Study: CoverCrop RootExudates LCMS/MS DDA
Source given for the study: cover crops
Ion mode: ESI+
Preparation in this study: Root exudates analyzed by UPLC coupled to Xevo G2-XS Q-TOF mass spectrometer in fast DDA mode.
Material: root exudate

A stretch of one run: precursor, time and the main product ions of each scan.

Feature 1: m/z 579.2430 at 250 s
mz,intensity
431.1629,100
570.8004,74
337.1875,42
562.4351,37
365.1880,36
456.2483,36
518.2673,32
104.1096,31
232.1418,31
281.0825,31
435.1108,29
562.2545,27
544.1100,26
536.1916,24
479.2527,24
484.5023,24
240.1267,22
207.0868,20
414.1543,20
417.1115,20
131.1309,19
250.1331,19
518.0215,19
378.1284,18
463.1962,18
257.0580,18
260.1046,18
425.1279,18

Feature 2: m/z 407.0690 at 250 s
mz,intensity
291.0864,100
149.0265,30
233.0418,25
201.0371,23
349.0518,17
215.0734,16
207.0676,14
201.0538,12
177.0530,8
377.1375,8
297.0619,8
389.0859,7
292.0947,7
112.1109,7
318.1187,7
326.1021,6
186.0967,6
290.1412,6
199.0927,6
160.0358,6
363.2438,6
327.6712,5
215.0497,5
197.0650,5
136.0623,5
145.0262,5
346.1907,5
230.1551,5

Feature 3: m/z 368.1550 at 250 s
mz,intensity
286.1085,100
268.1016,16
149.0233,10
127.0752,10
287.1115,9

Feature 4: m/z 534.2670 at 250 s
mz,intensity
213.1228,100
103.0380,30
89.0631,26
177.1162,15
191.0920,13
211.1463,12
147.0653,12
191.1089,12
116.0710,12
86.0994,11
70.0673,10
419.2352,9
260.1188,8
241.0869,8
133.0945,7
131.0804,7
332.1408,7
407.1229,7
505.2886,7
133.0821,7
185.1375,6
478.0662,6
132.0781,6
493.0701,6
267.0976,6
516.1304,6
517.2616,6
435.2734,6

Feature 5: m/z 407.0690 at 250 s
mz,intensity
291.0845,100
149.0254,21
201.0332,19
233.0459,16
349.0575,13
112.1214,13
292.0834,11
208.0877,9
164.0798,9
390.1092,9
75.0492,9
121.1094,8
88.0417,8
276.1053,7
284.1385,6
126.0544,5
149.0167,5
202.0550,5
289.1783,5
110.0993,5
164.1140,5
207.0722,5
325.1438,5
177.0604,4
230.1415,4
182.1624,4
390.0969,4
167.1133,4

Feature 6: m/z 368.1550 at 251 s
mz,intensity
286.1081,100
268.0952,14
149.0250,11
287.1198,8
287.1060,6
269.1019,5
127.0744,5
268.1097,4

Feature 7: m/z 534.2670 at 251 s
mz,intensity
213.1238,100
133.0863,24
103.0396,14
191.0924,13
211.1437,12
292.2367,11
534.2648,10
207.0658,10
295.0370,9
89.0608,9
354.1337,9
289.2107,8
117.0744,7
393.0212,7
70.0632,7
445.2310,7
249.0220,6
131.0741,6
517.2255,6
176.1035,6
177.1138,6
177.0523,5
391.2066,5
84.0840,5
331.1350,5
339.4183,5
175.0918,5
214.1185,5

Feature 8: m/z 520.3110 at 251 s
mz,intensity
133.0862,100
89.0605,53
177.1134,21
221.1435,4

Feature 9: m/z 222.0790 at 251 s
mz,intensity
121.0286,100
112.0451,55
149.0202,40
130.0717,34
147.0061,25
149.0291,23
121.0358,22
165.0206,14
165.0128,12
69.0337,12
109.0635,12
136.0816,12
179.0907,12
159.0420,11
81.0690,10
140.9101,10
107.0908,10
108.0865,10
167.0715,10
124.0748,9
150.9615,9
186.0643,9
136.9955,8
203.0593,8
140.0729,8
160.0524,8
129.0717,8
178.1530,7

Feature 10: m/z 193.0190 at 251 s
mz,intensity
149.0249,100
121.0304,28
93.0332,13
150.0291,6
122.0317,4
135.0440,4

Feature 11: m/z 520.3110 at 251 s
mz,intensity
133.0865,100
89.0601,45
177.1127,23

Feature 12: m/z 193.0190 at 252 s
mz,intensity
149.0245,100
121.0280,31
93.0355,11
150.0300,7
91.0561,6
65.0410,4
107.0464,4

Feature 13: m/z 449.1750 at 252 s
mz,intensity
391.2017,100
149.0245,43
261.1335,40
149.0334,38
431.1946,26
150.0853,25
352.3003,24
432.2136,23
349.1877,23
154.0424,22
141.1030,20
229.0757,20
274.1199,20
316.1674,20
161.0615,19
112.1107,19
275.1124,19
431.1762,19
405.1868,18
180.1590,17
241.0234,17
204.0703,17
315.1010,17
391.1789,16
434.8831,16
215.1121,16
431.1389,16
388.1940,15

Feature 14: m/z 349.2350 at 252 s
mz,intensity
114.0933,100
267.1369,32
194.0987,31
213.2063,29
331.1721,28
196.1735,27
100.1118,25
126.1131,24
209.1687,22
246.1079,22
123.0812,22
349.2327,21
150.0978,20
112.1043,20
155.1307,19
272.0973,19
340.2766,18
147.0913,18
170.0961,17
247.0332,17
120.0816,16
308.1079,16
120.0730,16
223.0879,16
74.0581,15
127.0514,15
112.1129,14
174.0631,14

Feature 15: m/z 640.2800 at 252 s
mz,intensity
576.2411,100
622.2803,44
292.1535,44
450.2050,44
181.0489,41
548.5699,38
528.2911,31
524.2655,29
623.1383,29
634.3344,28
292.1404,28
289.2388,27
458.2314,27
499.2548,26
440.2050,25
449.9067,24
251.0932,24
389.6583,23
570.2234,23
173.1116,23
390.2109,22
385.0606,22
403.1667,22
484.1998,22
458.1625,21
624.2559,21
173.0997,20
577.2376,20

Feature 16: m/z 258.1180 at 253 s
mz,intensity
159.0444,100
131.0502,23
177.0688,16
160.0495,13
213.1141,9
115.0564,6
177.0763,6
176.1119,5
198.0688,5
86.0665,4
189.0637,4
198.0322,4
104.0654,4
168.0804,4
172.0448,4
193.0592,4

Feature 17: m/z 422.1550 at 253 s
mz,intensity
207.0666,100
149.0232,70
167.0351,30
208.0695,21
180.1053,9
121.0313,7
198.1194,6
228.0420,5
381.2055,5
377.2030,4
100.1140,4
163.0830,4
227.0303,4

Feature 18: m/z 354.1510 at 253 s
mz,intensity
123.0553,100
206.1404,71
205.1364,51
114.0998,44
319.2417,30
139.0728,30
114.0909,29
254.1043,29
206.1522,24
112.1139,24
89.0575,23
158.0687,21
123.0637,21
210.1588,20
272.0909,18
272.1390,18
124.0670,17
301.2327,17
149.0266,16
182.0320,16
263.0428,16
273.0918,16
255.0885,16
338.1215,16
177.1252,15
221.0410,15
337.1716,15
210.1337,15

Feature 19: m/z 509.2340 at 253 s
mz,intensity
482.4014,100
482.3806,83
161.1055,74
313.0661,51
243.1531,48
353.0125,48
149.0284,46
324.1598,46
352.1920,45
207.0645,43
352.2823,43
310.0318,41
403.1402,41
199.1852,39
200.1075,36
341.1805,36
492.2208,36
204.0363,35
235.1164,34
181.0949,33
279.1319,33
292.0756,33
434.1632,33
172.0842,32
283.0782,32
396.3150,32
465.3635,32
269.0863,31

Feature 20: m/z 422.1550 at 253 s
mz,intensity
207.0672,100
149.0250,96
167.0353,38
150.0250,12
180.1063,10
360.1682,8
209.1383,8
317.1417,7
320.1729,7
157.0538,6
112.1156,6
163.0727,6
167.0458,6
376.2539,6
340.1501,6
404.2227,5
198.1101,5
170.1246,5
143.0855,5
180.0926,5
223.0912,5
386.1332,5
168.0399,4
208.0692,4
376.1548,4
369.0653,4
251.0596,4
254.0927,4

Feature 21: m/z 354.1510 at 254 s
mz,intensity
206.1465,100
114.0942,93
123.0564,71
147.0655,56
206.1342,55
336.1707,48
205.1353,48
337.1647,47
279.1661,45
337.2621,37
143.1111,37
112.1082,37
197.0394,33
195.0246,29
236.1443,29
337.2452,29
272.0883,28
202.1454,26
313.2014,25
133.0863,25
87.0457,24
120.0512,24
282.1508,22
112.1179,22
253.1060,22
251.0874,21
69.0753,21
319.1510,21

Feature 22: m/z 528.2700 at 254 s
mz,intensity
510.2307,100
263.1039,68
490.1959,57
249.1040,50
361.1273,47
511.1917,47
120.0943,46
284.1704,44
511.2263,43
269.1046,42
510.2478,42
511.2979,41
371.1348,40
296.1878,39
510.1965,39
512.1423,36
415.2335,35
182.1230,34
412.1510,32
484.1199,32
361.1735,31
110.9950,30
257.1431,29
457.1086,29
344.1161,28
290.1707,27
305.1442,27
494.3823,27

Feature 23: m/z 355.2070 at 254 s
mz,intensity
114.0917,100
337.2533,34
210.1544,24
96.0853,21
112.1123,20
116.0773,19
280.1647,19
256.1519,18
269.2313,18
113.1210,17
337.1245,17
89.0583,16
342.0868,16
223.1467,16
277.0910,16
274.0985,16
143.1107,15
163.1217,15
178.1324,15
135.0810,14
337.2399,14
197.0425,14
204.0928,14
105.0712,13
254.8771,13
259.1387,13
323.2303,13
115.0919,12

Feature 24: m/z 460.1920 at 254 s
mz,intensity
442.2079,100
314.1629,82
424.1986,46
443.2131,44
425.2145,28
244.1760,25
342.1670,22
360.1776,21
425.2585,19
296.1549,18
287.1085,18
207.0644,18
386.2451,17
149.0296,16
442.2416,15
260.0715,14
108.0926,14
131.0765,14
312.1556,14
443.2695,13
144.0667,12
196.0712,11
306.1656,11
442.1535,11
361.2259,10
443.1870,10
200.0544,10
313.0835,10

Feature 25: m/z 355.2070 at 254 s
mz,intensity
114.0931,100
337.2471,51
112.1125,33
126.0964,30
223.1438,29
134.0623,23
238.1855,19
164.8767,18
100.1150,18
256.1556,18
89.0611,18
183.1045,18
207.0963,16
320.2373,16
273.1231,16
355.2087,15
319.2468,15
99.0823,14
237.0430,13
341.1788,13
319.2304,13
121.0738,12
137.0480,12
175.1072,12
212.0842,12
282.2099,12
167.0336,11
221.0078,11

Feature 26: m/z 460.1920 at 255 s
mz,intensity
442.2115,100
314.1584,54
442.1931,51
342.1688,35
149.0270,29
312.1617,28
378.1770,28
360.1703,27
424.1982,27
420.1780,24
207.0730,20
314.1719,19
315.1646,19
443.2157,18
403.1239,17
379.1963,17
313.1313,16
247.1184,16
312.1413,16
147.0484,15
361.1150,15
419.2186,15
130.0643,15
126.0584,14
379.0807,14
323.0696,13
357.0184,12
242.0633,12

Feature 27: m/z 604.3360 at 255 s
mz,intensity
133.0860,100
587.3306,85
155.0723,62
604.3430,50
588.3197,43
588.3458,37
89.0584,33
261.1336,32
111.0482,30
305.1616,27
129.0585,26
344.0123,25
155.0594,21
177.1150,20
173.0836,20
243.1268,19
287.1437,19
178.1159,18
99.0433,16
221.1395,16
349.1791,15
298.0113,15
174.0855,14
131.0719,13
199.0957,13
372.1610,13
350.2098,12
393.2193,12

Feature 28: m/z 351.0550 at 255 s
mz,intensity
149.0260,100
207.0659,67
205.9847,34
149.0188,28
112.1091,21
121.0689,21
206.9834,21
187.0695,19
201.0561,18
333.1912,18
219.1020,18
204.9813,18
233.9761,16
263.1002,15
270.0838,15
141.0640,15
229.0762,15
184.0792,14
163.0023,14
333.1693,13
270.1104,13
253.0835,13
233.9865,12
226.0793,12
210.1084,11
307.2504,11
298.2240,11
333.2085,11

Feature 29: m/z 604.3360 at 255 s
mz,intensity
587.3280,100
133.0869,98
155.0721,68
89.0625,47
177.1145,45
173.0852,45
99.0447,32
199.1000,27
393.2100,23
177.0480,22
380.0385,21
243.1250,20
195.0662,18
151.0800,17
514.2248,16
588.3298,16
569.3231,15
559.1283,15
239.1494,14
265.1001,14
588.3633,14
261.1435,14
262.1311,13
99.0509,13
587.1993,13
156.0726,13
260.1626,13
87.0493,11

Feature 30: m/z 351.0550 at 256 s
mz,intensity
149.0248,100
207.0667,41
205.9866,31
186.1051,25
204.9810,23
270.1284,19
270.0963,18
121.0709,15
139.0111,15
201.0578,15
294.1069,15
323.0867,15
157.0848,15
137.0449,14
311.1880,13
270.0791,13
234.0404,13
261.1189,12
250.1142,12
157.0752,12
127.0436,12
347.1643,12
222.1289,11
135.0860,11
210.0780,11
251.1125,11
334.1377,11
126.0572,11

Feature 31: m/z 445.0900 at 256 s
mz,intensity
295.0616,100
349.0716,21
325.0814,19
321.0863,13
296.0623,12
229.0685,12
361.0740,11
391.0783,10
373.0715,10
321.0670,7
391.0966,6
325.0675,6
350.0749,6
364.0895,5
230.0787,5
380.0940,4
343.1203,4
338.0761,4
363.0846,4
277.0756,4
335.0985,4

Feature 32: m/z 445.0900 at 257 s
mz,intensity
295.0603,100
321.0798,23
296.0689,20
325.0749,17
335.0948,12
349.0783,10
229.0686,9
106.0680,9
157.0490,8
229.0559,7
436.6628,6
428.2129,6
336.1005,6
391.0880,6
175.0799,6
255.0348,6
410.2277,6
373.0679,6
325.0612,6
112.1134,5
132.1038,5
276.1696,5
346.2175,5
335.1036,5
177.0343,5
254.1157,5
363.1650,5
383.1242,5

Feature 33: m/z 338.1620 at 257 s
mz,intensity
112.1130,100
320.1872,21
320.1733,12
256.1738,12
256.0917,6
321.1753,6
321.2174,5
256.1090,5
174.0937,5
83.0870,4
204.9860,4

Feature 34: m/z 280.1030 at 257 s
mz,intensity
212.0707,100
202.0493,64
212.0825,39
167.0766,26
211.0599,26
211.0710,25
213.0771,21
201.0543,17
181.0556,16
182.0553,16
280.1056,14
199.0854,13
224.0695,13
238.0999,11
262.1820,11
252.1053,9
237.0885,9
152.0857,9
79.0564,8
174.1369,8
81.0668,8
234.1006,8
200.0713,7
201.0775,7
236.1764,7
198.1223,6
199.0966,6
168.0767,6

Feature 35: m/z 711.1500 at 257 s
mz,intensity
429.0498,100
487.0862,15
430.0547,12
487.1042,11
488.1061,5
353.0063,5

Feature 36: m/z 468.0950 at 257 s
mz,intensity
149.0240,100
429.0515,71
207.0656,56
204.9813,50
352.9990,46
167.0351,19
385.9709,18
411.0432,12
371.0100,12
235.0453,10
430.0545,9
354.0002,8
386.9760,6
121.0284,5
263.0196,4

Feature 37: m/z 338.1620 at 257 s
mz,intensity
112.1132,100
320.1848,22
256.1751,11
83.0895,7
255.1714,5
149.0256,5
282.2119,5

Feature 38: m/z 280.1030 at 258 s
mz,intensity
212.0713,100
211.0623,42
280.1051,35
167.0734,27
202.0548,27
181.0518,26
202.0464,21
224.0740,21
199.0881,13
167.0810,12
213.0731,11
199.0766,9
151.0874,8
240.1344,8
201.0456,7
152.0709,7
201.1353,7
166.0755,7
201.0567,6
236.0877,6
182.1058,6
131.0869,6
262.1783,6
199.1323,6
114.0166,5
163.0844,5
121.0656,5
194.0633,5

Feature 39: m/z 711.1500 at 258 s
mz,intensity
429.0511,100
487.0934,19
430.0516,15
352.9975,7

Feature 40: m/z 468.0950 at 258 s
mz,intensity
149.0237,100
429.0484,71
352.9994,57
204.9827,57
207.0664,51
167.0349,25
430.0525,16
385.9710,12
411.0399,11
354.0012,9
206.0219,9
263.0236,8
371.0048,6
385.9863,5
150.0332,5
208.0748,5
235.0417,4
167.9970,4

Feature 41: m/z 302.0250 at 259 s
mz,intensity
176.9649,100
220.9537,49
148.9706,37
149.0256,25
221.1242,21
160.0381,18
220.1307,12
166.0774,12
158.0614,10
121.0286,9
204.9837,9
217.9975,8
121.0694,7
160.9949,6
163.0503,6
107.0876,6
135.0440,6
158.9739,6
160.0478,6
216.9857,6
173.0862,6
172.0650,5
197.1001,5
221.1494,5
176.1083,5
160.1064,5
266.1567,5
110.0604,5

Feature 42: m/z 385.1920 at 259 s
mz,intensity
295.0553,100
149.0257,96
227.1521,85
269.0399,76
160.9819,72
207.0672,63
303.1041,61
295.0679,56
296.0569,43
168.1507,41
247.1481,41
368.2010,41
327.1447,41
70.0702,35
160.9879,33
132.9914,32
269.0279,32
215.0529,31
281.0844,30
270.0478,29
235.0967,28
241.2111,28
341.1173,28
281.0976,27
120.0837,26
219.0272,24
359.8101,24
354.2032,23

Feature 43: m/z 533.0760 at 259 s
mz,intensity
429.0493,100
352.9969,66
204.9819,65
411.0453,21
430.0580,20
309.0287,13
232.9767,11
371.0106,10
263.0186,10
207.0665,7
353.9941,6
309.0441,6
263.0337,5

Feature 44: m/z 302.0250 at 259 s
mz,intensity
176.9622,100
220.9526,96
149.0230,58
148.9668,42
204.9787,31
176.9718,28
148.9778,22
284.1382,21
284.1729,21
147.9786,19
174.0718,18
205.1353,16
117.0772,15
220.9695,14
221.1511,14
220.1349,14
160.0445,13
216.9962,13
184.0819,12
191.0793,12
200.1140,12
110.9755,11
131.0452,11
160.0374,11
130.9592,11
220.0432,11
188.9942,10
112.1161,10

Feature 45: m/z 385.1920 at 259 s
mz,intensity
160.9815,100
269.0374,58
295.0603,45
285.1342,44
227.1549,39
367.1264,33
286.1060,30
226.0863,29
339.2157,27
253.0765,27
305.1148,26
168.1084,25
350.2554,25
215.0597,23
298.1696,23
350.1729,21
220.1321,20
249.1399,20
286.0645,20
208.0800,20
216.0743,19
283.1219,19
156.0740,18
297.1889,18
304.1236,18
304.1523,18
189.0244,17
200.1361,17

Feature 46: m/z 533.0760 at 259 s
mz,intensity
429.0480,100
204.9832,60
353.0003,56
309.0317,27
411.0406,22
430.0503,15
412.2148,12
354.0024,8
263.0230,8
232.9790,6
371.0106,6
310.0382,6
357.0186,4
516.2918,4

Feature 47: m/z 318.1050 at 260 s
mz,intensity
121.0668,100
167.0353,55
237.1265,26
236.9995,19
137.0357,15
155.0463,11
193.0117,10
91.0543,8
93.0706,7
300.1992,7
109.0417,7
139.0388,6
139.0495,4
198.0798,4
168.0361,4
141.0562,4

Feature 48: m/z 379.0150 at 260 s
mz,intensity
231.0849,100
229.0845,99
149.0241,81
211.0757,67
207.0656,63
229.0925,50
321.1083,39
321.0945,33
362.1867,32
316.1904,25
135.0910,22
287.1226,21
280.1006,20
298.1255,19
231.0974,19
361.0800,18
336.1870,17
245.0703,17
210.0875,16
361.2162,16
334.1238,15
167.0851,14
215.0642,14
162.0948,13
300.2198,13
144.0900,12
270.1288,12
322.0981,12

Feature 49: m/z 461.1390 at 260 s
mz,intensity
229.0672,100
287.1153,55
357.1163,54
357.0224,52
269.1034,38
179.0361,31
229.0814,16
239.1570,15
403.1167,14
444.2521,13
444.2742,12
255.0843,12
443.1917,11
333.7933,11
443.1535,10
112.1149,10
380.1769,9
230.0718,9
385.1149,9
157.0502,9
403.1400,7
327.1161,7
361.2604,7
364.2631,7
285.0895,7
287.0598,7
149.0247,7
443.2790,6

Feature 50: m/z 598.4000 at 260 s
mz,intensity
580.4066,100
341.2444,51
468.3150,46
453.3481,33
358.2736,32
341.2560,32
581.3888,29
454.3280,25
467.3214,24
581.4100,23
342.2430,21
580.4300,21
337.2157,20
114.0885,18
196.1756,17
471.3702,17
355.2184,16
581.4310,14
377.2050,14
450.2946,13
241.1545,12
109.1085,12
357.2845,12
340.2594,10
325.0517,10
322.2431,9
114.0982,9
468.3554,9

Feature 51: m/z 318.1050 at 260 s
mz,intensity
237.1241,100
121.0626,88
167.0343,80
121.0691,61
155.0471,59
236.9982,50
137.0351,45
193.0092,21
112.1140,18
103.0562,16
246.1624,16
91.0570,12
189.1158,11
139.0367,10
168.0387,10
162.1321,10
109.0345,10
227.0697,9
103.0509,8
236.1459,8
199.0864,8
152.1091,7
300.1508,7
149.0230,7
198.0784,7
290.2650,6
91.0502,6
84.0880,6
